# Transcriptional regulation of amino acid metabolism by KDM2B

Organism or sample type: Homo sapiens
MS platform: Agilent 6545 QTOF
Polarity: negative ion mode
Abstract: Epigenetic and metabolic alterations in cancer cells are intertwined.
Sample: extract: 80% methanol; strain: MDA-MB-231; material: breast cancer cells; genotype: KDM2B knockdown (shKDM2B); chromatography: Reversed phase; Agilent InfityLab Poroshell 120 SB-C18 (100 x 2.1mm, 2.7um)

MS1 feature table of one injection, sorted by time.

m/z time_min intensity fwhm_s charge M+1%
371.0147 12.01 1.4e5 109 - -
329.1907 12.01 1.0e5 5 1 24
271.0010 12.02 1.2e5 11 - -
320.9984 12.03 1.6e5 92 - -
186.9978 12.04 5.5e4 22 - -
489.0389 12.04 4.8e4 52 - -
242.9853 12.04 4.6e4 14 - -
283.0007 12.05 1.2e5 90 - -
435.0282 12.05 8.3e4 52 - -
253.0102 12.05 5.7e4 20 - -
295.0003 12.06 8.3e4 96 - -
379.0023 12.06 7.2e4 5 - -
760.4492 12.06 3.6e4 4 - -
312.9908 12.07 6.1e4 16 - -
526.1661 12.07 5.9e4 4 1 32
406.0208 12.07 5.1e4 82 - -
251.0925 12.08 2.4e5 4 1 15
417.0000 12.08 1.0e5 10 - -
310.9951 12.08 5.6e4 18 - -
519.0108 12.08 4.6e4 57 - -
228.9896 12.08 3.8e4 10 - -
206.0497 12.10 5.3e4 6 - -
284.9963 12.11 9.9e4 129 - -
245.0017 12.11 9.3e4 49 - -
315.0073 12.11 8.7e4 59 - -
269.0855 12.12 1.9e5 6 1 14
180.9879 12.13 4.8e4 9 - -
259.1549 12.14 3.2e5 4 1 14
403.0019 12.14 8.8e4 3 - -
287.1505 12.15 2.2e5 4 1 14
222.0847 12.17 6.8e4 4 - -
313.0111 12.18 4.7e4 6 - -
349.0288 12.19 7.1e4 10 - -
367.0196 12.20 1.1e5 86 - -
162.9814 12.20 7.3e4 87 - -
489.0217 12.20 6.2e4 3 - -
537.0382 12.20 3.9e4 38 - -
387.0258 12.21 2.7e5 153 - -
415.0217 12.21 1.5e5 146 - -
853.5195 12.21 1.1e5 4 1 45
289.0084 12.21 8.4e4 51 - -
406.9967 12.21 7.4e4 13 - -
317.0231 12.21 7.2e4 6 - -
161.0445 12.21 6.3e4 44 - -
402.0447 12.21 5.6e4 43 - -
392.0046 12.21 4.1e4 92 - -
505.0337 12.21 4.1e4 55 - -
344.9965 12.22 8.8e4 15 - -
250.9942 12.22 5.3e4 5 - -
449.0062 12.23 1.2e5 95 1 14
466.9978 12.23 6.6e4 26 - -
180.8987 12.23 5.3e4 23 - -
491.0532 12.23 4.9e4 6 - -
241.1445 12.24 1.2e5 4 1 12
272.1866 12.24 9.1e4 4 - -
491.0177 12.24 5.1e4 83 1 20
533.0267 12.24 4.4e4 74 - -
315.0069 12.25 8.9e4 12 - -
281.0456 12.25 7.7e4 20 - -
269.0019 12.25 5.3e4 9 - -
282.9827 12.26 1.6e5 13 - -
279.0530 12.26 7.2e4 8 - -
547.0415 12.26 4.0e4 17 - -
362.1727 12.27 3.7e4 4 - -
328.9878 12.28 1.3e5 7 - -
459.0481 12.28 6.1e4 78 1 29
370.9606 12.29 3.4e5 5 1 9
429.0363 12.29 1.2e5 117 - -
407.0160 12.29 8.0e4 7 - -
313.0101 12.29 6.8e4 13 - -
285.1705 12.30 5.0e4 18 - -
311.0130 12.31 5.3e4 13 - -
356.9992 12.35 2.5e5 45 - -
368.9989 12.35 1.6e5 4 - -
273.1710 12.35 7.5e4 8 - -
253.0101 12.35 3.6e4 23 - -
346.9951 12.36 1.5e5 42 - -
399.0258 12.36 1.0e5 7 - -
489.0376 12.36 4.6e4 18 - -
271.1556 12.37 1.5e5 4 1 14
459.0275 12.39 5.8e4 10 - -
329.0040 12.40 9.9e4 48 - -
344.9795 12.41 1.3e5 7 - -
268.9855 12.41 1.2e5 8 - -
288.9916 12.41 8.5e4 7 - -
279.0061 12.41 6.5e4 4 - -
491.0170 12.41 4.3e4 4 - -
280.9831 12.42 1.4e5 8 - -
370.9946 12.42 1.3e5 6 - -
445.0324 12.43 9.9e4 128 - -
381.0181 12.45 8.8e4 24 - -
365.0046 12.45 8.1e4 8 - -
243.0055 12.45 4.3e4 27 - -
521.0074 12.45 3.8e4 6 - -
344.9960 12.46 1.1e5 5 - -
369.0349 12.47 1.6e5 8 - -
399.0088 12.47 9.8e4 6 - -
299.0120 12.47 6.3e4 61 - -
207.0460 12.47 6.2e4 54 - -
474.1970 12.47 5.8e4 11 1 36
417.2140 12.48 1.3e5 5 - -
213.1489 12.48 8.1e4 5 1 17
551.0166 12.48 4.5e4 49 - -
287.1505 12.49 4.6e4 8 - -
238.0716 12.50 7.5e4 7 - -
281.1429 12.51 8.6e4 9 1 18
453.0153 12.53 1.9e5 6 - -
240.9900 12.53 1.7e5 13 - -
473.1921 12.53 1.6e5 11 - -
463.0226 12.53 1.2e5 133 - -
305.1504 12.53 6.2e4 2 - -
244.9850 12.53 5.9e4 12 - -
194.0297 12.53 3.9e4 96 - -
275.0575 12.54 3.1e5 110 - -
403.0018 12.54 1.3e5 20 - -
351.1567 12.54 9.0e4 4 1 15
523.0235 12.54 5.7e4 62 1 19
491.0332 12.54 5.0e4 5 - -
573.0195 12.54 4.4e4 9 - -
537.0184 12.54 4.1e4 10 - -
388.0297 12.54 3.9e4 98 - -
308.0419 12.54 3.7e4 15 - -
549.0386 12.54 3.6e4 6 - -
419.0327 12.55 2.2e5 137 - -
401.0046 12.55 1.7e5 86 - -
199.1329 12.55 1.2e5 5 1 15
269.1393 12.55 9.1e4 4 - -
180.9879 12.55 5.9e4 15 - -
521.0441 12.55 4.7e4 50 - -
321.0570 12.56 1.3e5 14 - -
186.9977 12.56 6.4e4 19 - -
231.1599 12.56 3.8e4 5 - -
360.9941 12.57 1.6e5 9 - -
297.1346 12.57 4.6e4 6 - -
402.0447 12.57 4.3e4 101 - -
512.2693 12.60 5.2e4 8 - -
229.0088 12.60 4.3e4 9 - -
379.0011 12.61 1.8e5 72 - -
389.0052 12.61 1.4e5 157 - -
332.9983 12.61 1.2e5 54 - -
477.0378 12.61 8.9e4 107 - -
288.9917 12.61 8.8e4 5 - -
493.0493 12.61 6.9e4 18 1 19
311.1324 12.61 6.3e4 8 - -
338.9886 12.62 1.7e5 16 1 11
353.0041 12.62 1.6e5 155 - -
325.0092 12.62 1.3e5 96 - -
365.0044 12.62 9.4e4 72 - -
312.9909 12.62 8.3e4 59 - -
385.0113 12.63 1.5e5 155 - -
537.0382 12.63 4.6e4 8 - -
569.0455 12.63 4.3e4 11 - -
399.0258 12.64 1.2e5 40 1 17
370.9945 12.64 1.1e5 4 - -
269.0020 12.64 5.6e4 11 - -
464.1866 12.64 5.5e4 5 1 34
347.2435 12.64 5.4e4 4 - -
273.1711 12.64 4.1e4 5 - -
286.2023 12.64 3.7e4 5 - -
449.0239 12.65 1.2e5 14 - -
871.4957 12.65 1.0e5 4 1 52
374.9900 12.66 1.5e5 57 - -
344.9794 12.66 1.2e5 10 - -
289.0083 12.66 8.1e4 53 - -
279.0530 12.66 7.2e4 19 - -
259.1549 12.66 6.6e4 5 - -
201.1126 12.66 6.0e4 6 - -
96.9587 12.68 3.3e5 5 - -
380.9988 12.69 8.4e4 3 - -
406.9959 12.70 1.1e5 92 - -
245.0019 12.70 4.9e4 18 - -
376.9852 12.71 1.6e5 36 1 11
161.0445 12.71 6.9e4 11 - -
551.0354 12.71 3.7e4 7 - -
303.0076 12.72 8.3e4 14 - -
201.1491 12.72 7.5e4 4 - -
509.0435 12.72 7.0e4 71 - -
252.9894 12.72 4.1e4 4 - -
403.2341 12.72 4.0e4 5 - -
267.1237 12.72 3.8e4 4 - -
303.1817 12.73 4.8e4 5 - -
180.9879 12.74 5.1e4 4 - -
269.0018 12.74 4.6e4 8 - -
272.1866 12.75 7.6e4 4 - -
369.0349 12.76 1.5e5 19 - -
298.9935 12.77 1.3e5 11 - -
331.0012 12.77 8.6e4 17 - -
209.1539 12.77 8.2e4 4 1 20
863.4325 12.77 6.0e4 4 1 44
160.9757 12.77 5.3e4 3 - -
229.1440 12.77 5.1e4 5 - -
244.0015 12.77 4.5e4 8 - -
96.9682 12.78 3.5e5 10 - -
425.0252 12.78 9.5e4 92 - -
499.0221 12.78 8.9e4 5 - -
521.0439 12.78 5.2e4 8 - -
228.9898 12.78 4.2e4 9 - -
180.8987 12.79 5.3e4 5 - -
339.0072 12.80 1.0e5 11 - -
533.0067 12.80 6.6e4 18 - -
506.1786 12.81 3.9e4 11 1 34
199.0162 12.82 6.4e4 6 - -
285.1706 12.82 4.7e4 6 - -
301.1660 12.82 3.6e4 9 - -
287.1504 12.84 4.8e4 5 - -
495.0283 12.85 1.1e5 131 - -
297.1470 12.85 6.6e4 7 - -
310.9943 12.85 6.4e4 49 - -
244.9850 12.85 6.3e4 24 - -
523.0235 12.85 5.5e4 9 - -
555.0288 12.85 4.9e4 54 - -
549.0010 12.85 4.2e4 14 - -
465.0179 12.86 2.0e5 118 - -
431.0325 12.86 1.2e5 7 - -
498.1713 12.86 4.2e4 4 - -
437.0230 12.87 2.9e5 132 - -
117.0179 12.87 2.2e5 738 - -
447.0271 12.87 1.6e5 129 - -
327.0068 12.87 8.3e4 28 1 14
180.9879 12.87 5.1e4 9 - -
399.2021 12.87 5.0e4 4 - -
423.0079 12.88 3.4e5 116 1 14
485.3600 12.88 2.3e5 3 1 25
408.9919 12.88 2.0e5 104 - -
433.0116 12.88 1.8e5 153 - -
300.1349 12.88 1.1e5 5 - -
545.0264 12.88 1.1e5 100 1 21
527.0344 12.88 9.8e4 86 - -
348.2007 12.88 8.8e4 5 - -
372.1340 12.88 8.2e4 5 - -
459.0275 12.88 7.7e4 25 - -
288.1816 12.88 6.6e4 5 - -
340.1534 12.88 5.8e4 5 - -
197.8072 12.88 5.5e4 7 - -
347.2041 12.88 5.1e4 3 - -
264.1579 12.88 4.5e4 3 - -
195.8100 12.88 4.4e4 6 - -
302.1319 12.88 4.0e4 4 - -
583.0235 12.88 4.0e4 55 - -
356.9984 12.89 1.6e5 59 - -
513.0182 12.89 1.2e5 135 - -
445.0118 12.89 1.1e5 117 - -
563.0167 12.89 9.2e4 64 1 21
525.0195 12.89 9.1e4 58 - -
533.0064 12.89 8.8e4 5 - -
388.1060 12.89 7.0e4 4 - -
161.0445 12.89 6.6e4 7 - -
229.0088 12.89 5.9e4 11 - -
257.1760 12.89 5.7e4 7 - -
225.1491 12.89 5.6e4 4 - -
507.3425 12.89 5.2e4 3 - -
197.0025 12.89 4.4e4 10 - -
611.0153 12.89 3.7e4 17 - -
521.0071 12.92 5.4e4 9 - -
867.5080 12.92 3.6e4 3 - -
871.4959 12.93 3.6e5 4 1 54
531.0103 12.93 1.1e5 65 - -
393.0179 12.93 1.0e5 90 - -
521.0436 12.93 5.9e4 9 - -
187.0425 12.93 5.7e4 20 - -
347.1973 12.94 1.2e5 4 - -
541.0506 12.94 6.8e4 10 - -
597.0385 12.94 3.7e4 54 - -
461.0443 12.95 9.7e4 68 - -
573.0190 12.95 4.6e4 11 - -
517.0312 12.96 6.4e4 49 - -
120.0441 12.96 4.4e4 5 - -
193.0993 12.97 1.8e5 6 - -
499.0218 12.97 1.1e5 8 - -
302.9871 12.97 8.4e4 7 - -
251.0538 12.97 8.0e4 9 - -
493.0130 12.97 7.3e4 12 - -
421.0115 12.98 1.3e5 162 - -
346.9948 12.98 8.9e4 44 - -
425.0237 12.98 8.4e4 5 - -
309.1712 12.98 6.9e4 4 - -
427.0205 12.99 9.6e4 124 - -
331.0462 12.99 8.2e4 29 - -
549.0373 12.99 5.3e4 11 - -
287.1864 12.99 4.2e4 6 - -
318.0676 13.01 8.2e4 105 - -
252.9896 13.01 6.7e4 14 - -
531.2453 13.01 4.3e4 6 - -
99.0073 13.01 3.8e4 15 - -
301.1663 13.03 1.5e5 4 1 19
250.9944 13.04 1.1e5 4 - -
299.1866 13.04 8.8e4 13 - -
259.1916 13.04 4.8e4 4 - -
348.0599 13.04 4.2e4 76 - -
357.1750 13.05 4.4e4 5 1 22
273.1711 13.06 1.9e5 5 1 16
272.1867 13.06 4.3e4 5 - -
397.0110 13.08 1.1e5 19 - -
317.0027 13.08 1.1e5 97 - -
363.0077 13.08 1.0e5 150 - -
304.2133 13.08 8.8e4 5 - -
293.0455 13.08 4.0e4 6 - -
318.1456 13.09 2.5e5 4 - -
344.9973 13.09 9.9e4 71 - -
549.0007 13.09 4.8e4 7 - -
587.0363 13.09 4.1e4 46 - -
223.1336 13.10 9.4e4 5 - -
269.0020 13.10 4.8e4 9 - -
431.2283 13.11 3.3e5 4 1 22
440.9982 13.11 2.3e5 100 - -
338.9886 13.11 1.2e5 13 - -
337.0293 13.11 1.1e5 5 - -
524.2437 13.11 6.5e4 4 1 28
443.0147 13.13 1.0e5 150 - -
425.0238 13.13 8.9e4 10 - -
230.0538 13.14 1.1e5 70 - -
245.0017 13.14 7.7e4 5 - -
313.1475 13.14 6.8e4 8 - -
283.1916 13.14 4.9e4 8 - -
162.8379 13.17 2.1e5 54 - -
501.0372 13.17 1.9e5 116 1 18
367.0196 13.17 8.5e4 9 - -
164.8349 13.17 7.1e4 6 - -
160.9754 13.17 5.5e4 16 - -
633.0197 13.17 4.6e4 15 - -
623.0566 13.17 3.9e4 17 - -
785.4751 13.19 3.3e5 4 1 55
487.0200 13.19 3.0e5 98 - -
469.0290 13.19 2.8e5 108 1 16
473.0043 13.19 2.3e5 107 - -
451.0387 13.19 2.3e5 105 - -
437.2399 13.19 1.7e5 4 1 18
481.0131 13.19 1.4e5 122 1 14
411.0077 13.19 1.2e5 118 - -
326.9889 13.19 7.7e4 74 - -
472.2240 13.19 6.9e4 4 - -
549.0188 13.19 5.4e4 11 - -
488.2377 13.19 5.3e4 5 - -
438.0261 13.19 4.0e4 73 - -
256.9854 13.19 3.9e4 28 - -
1170.7512 13.19 3.5e4 4 1 65
455.0147 13.20 3.0e5 104 1 16
417.0172 13.20 1.5e5 115 - -
322.9933 13.20 1.4e5 33 - -
370.9946 13.20 1.4e5 66 - -
376.9851 13.20 1.2e5 24 - -
439.0020 13.20 1.2e5 119 - -
399.0071 13.20 1.2e5 86 - -
381.0171 13.20 9.1e4 48 - -
509.0436 13.20 7.9e4 8 - -
609.0386 13.20 7.1e4 69 - -
501.1885 13.20 6.6e4 5 - -
359.2554 13.20 6.3e4 4 - -
180.8987 13.20 6.3e4 83 - -
497.0245 13.21 1.6e5 121 - -
403.0018 13.21 1.4e5 70 - -
431.0325 13.21 1.4e5 42 - -
255.1600 13.21 1.0e5 5 - -
349.0108 13.21 8.2e4 72 - -
238.0369 13.21 4.3e4 33 - -
615.0284 13.21 4.2e4 33 - -
227.1647 13.21 4.1e4 5 - -
479.0332 13.22 1.3e5 102 - -
415.0022 13.22 1.2e5 7 - -
432.2318 13.22 7.2e4 5 - -
164.9263 13.22 6.6e4 56 - -
337.0094 13.24 1.4e5 22 - -
253.0102 13.24 3.6e4 47 - -
285.1705 13.25 1.0e5 5 1 18
338.9887 13.25 8.5e4 6 - -
268.9854 13.25 6.0e4 7 - -
329.2336 13.25 3.6e4 9 - -
339.0065 13.26 9.1e4 12 - -
591.0469 13.26 6.4e4 75 1 17
283.1012 13.28 2.1e5 6 1 22
531.0277 13.28 9.2e4 7 1 24
271.1915 13.28 9.0e4 5 - -
541.0507 13.28 6.2e4 17 - -
605.0256 13.28 4.7e4 62 - -
603.0482 13.28 4.3e4 28 - -
293.0454 13.28 4.1e4 29 - -
507.0281 13.28 7.8e4 134 - -
298.9942 13.28 6.0e4 21 - -
488.0233 13.28 4.5e4 70 - -
333.0775 13.30 3.5e5 4 - -
393.0631 13.30 2.0e5 4 1 20
483.0080 13.30 1.9e5 123 1 15
559.0404 13.30 8.4e4 88 - -
107.0143 13.30 4.4e4 519 - -
264.9905 13.31 1.4e5 6 - -
425.0051 13.31 8.6e4 90 - -
573.0187 13.31 4.7e4 9 - -
350.0518 13.32 8.6e4 197 - -
429.0173 13.33 1.1e5 22 - -
519.0275 13.34 2.1e5 107 - -
515.0153 13.34 1.6e5 119 - -
511.0399 13.34 1.1e5 79 - -
395.0148 13.34 9.0e4 120 - -
331.0001 13.34 8.6e4 5 - -
288.0347 13.34 7.8e4 397 - -
348.0874 13.35 2.4e5 4 - -
173.0269 13.35 1.6e5 127 - -
301.1662 13.35 1.4e5 5 1 24
285.2070 13.35 1.1e5 11 1 17
394.0934 13.35 6.4e4 3 - -
